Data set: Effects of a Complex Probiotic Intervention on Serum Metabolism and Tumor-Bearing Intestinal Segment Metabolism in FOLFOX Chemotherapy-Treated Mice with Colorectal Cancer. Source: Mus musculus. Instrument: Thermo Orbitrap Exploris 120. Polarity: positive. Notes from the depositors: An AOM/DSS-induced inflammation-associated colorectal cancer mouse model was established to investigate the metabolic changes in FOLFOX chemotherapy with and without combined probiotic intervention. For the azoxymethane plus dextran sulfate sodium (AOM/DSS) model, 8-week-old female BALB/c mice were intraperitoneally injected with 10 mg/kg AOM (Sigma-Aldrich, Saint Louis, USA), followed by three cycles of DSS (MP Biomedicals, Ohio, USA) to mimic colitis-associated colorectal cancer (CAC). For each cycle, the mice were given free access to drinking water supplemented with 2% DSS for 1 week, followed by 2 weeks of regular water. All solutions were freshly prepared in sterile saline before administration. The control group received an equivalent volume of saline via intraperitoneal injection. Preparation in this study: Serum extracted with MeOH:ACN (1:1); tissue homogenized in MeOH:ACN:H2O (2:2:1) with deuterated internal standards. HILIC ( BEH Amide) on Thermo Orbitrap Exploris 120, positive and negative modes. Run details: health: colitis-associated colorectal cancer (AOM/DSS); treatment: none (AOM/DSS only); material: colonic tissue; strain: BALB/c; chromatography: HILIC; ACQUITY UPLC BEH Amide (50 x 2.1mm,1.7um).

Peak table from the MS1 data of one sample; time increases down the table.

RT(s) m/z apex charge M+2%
47 430.404 3.2e5 - -
48 701.561 4.5e5 - -
48 312.216 3.7e5 - -
49 232.129 2.9e6 1 -
49 214.118 1.8e6 - -
49 173.071 1.5e6 - -
49 215.102 1.3e6 - -
49 184.133 1.2e6 - -
49 166.050 5.0e5 - -
49 814.560 4.8e5 1 -
49 448.342 4.7e5 - -
49 282.119 4.5e5 - -
49 274.274 1.8e6 1 -
49 242.284 1.6e6 1 -
49 349.154 7.9e5 - -
49 428.373 7.7e5 - -
49 802.593 6.9e5 1 -
49 174.022 4.5e5 - -
49 359.221 3.2e5 - -
50 426.357 1.0e6 1 -
50 440.300 8.3e5 - -
50 171.091 4.9e5 - -
50 412.269 4.3e5 - -
50 731.605 3.3e5 - -
50 112.058 3.3e5 - -
50 363.253 3.0e5 - -
51 199.080 2.3e6 - -
51 145.072 2.1e6 - -
51 248.124 9.4e5 - -
51 774.563 8.2e5 - -
51 116.045 5.9e5 - -
51 497.279 5.4e5 - -
51 511.303 5.0e5 - -
51 189.066 4.7e5 - -
51 169.076 2.7e6 - -
51 103.050 1.4e6 - -
51 213.038 8.2e5 - -
51 215.054 7.7e5 - -
51 118.086 7.4e5 - -
51 73.040 6.8e5 - -
51 102.066 6.1e5 - -
51 85.040 5.6e5 - -
51 384.347 5.3e5 - -
51 191.081 5.3e5 - -
51 100.076 5.3e5 - -
51 88.076 4.6e5 - -
51 545.271 3.5e5 - -
51 390.286 3.1e5 - -
52 197.064 2.7e6 - -
52 108.055 1.8e6 - -
52 180.087 1.0e6 - -
52 286.310 7.6e5 1 -
52 317.182 6.0e5 - -
52 115.050 5.7e5 - -
52 367.172 5.3e5 - -
52 167.081 4.8e5 - -
52 513.319 4.3e5 - -
52 660.512 3.6e5 - -
52 194.154 3.5e5 - -
52 346.331 3.2e5 - -
52 296.233 3.2e5 - -
52 167.048 3.1e5 - -
52 126.102 3.0e5 - -
53 235.119 2.4e6 1 -
53 297.242 1.8e6 1 -
53 355.246 1.8e6 1 -
53 333.263 1.7e6 1 -
53 279.232 1.7e6 1 -
53 307.201 1.3e6 - -
53 302.305 1.2e6 1 -
53 290.134 1.2e6 - -
53 315.253 8.6e5 - -
53 258.144 7.5e5 - -
53 149.071 6.4e5 - -
53 378.321 6.2e5 - -
53 303.166 5.7e5 - -
53 326.088 5.7e5 - -
53 128.082 5.6e5 - -
53 400.306 5.0e5 - -
53 129.066 4.6e5 - -
53 775.567 4.2e5 - -
53 350.232 3.7e5 - -
53 260.160 2.4e6 - -
53 673.388 1.9e6 1 -
53 388.269 1.0e6 1 -
53 331.197 1.0e6 - -
53 316.284 9.5e5 - -
53 776.581 7.6e5 1 -
53 452.221 5.3e5 - -
53 104.070 5.1e5 - -
53 214.253 4.2e5 - -
53 377.230 3.6e5 - -
53 312.116 3.2e5 - -
53 359.192 3.2e5 - -
53 284.294 3.0e5 - -
54 357.278 2.7e6 1 -
54 566.332 1.8e6 1 -
54 823.548 1.8e6 1 21
54 802.622 1.6e6 1 -
54 410.326 1.5e6 - -
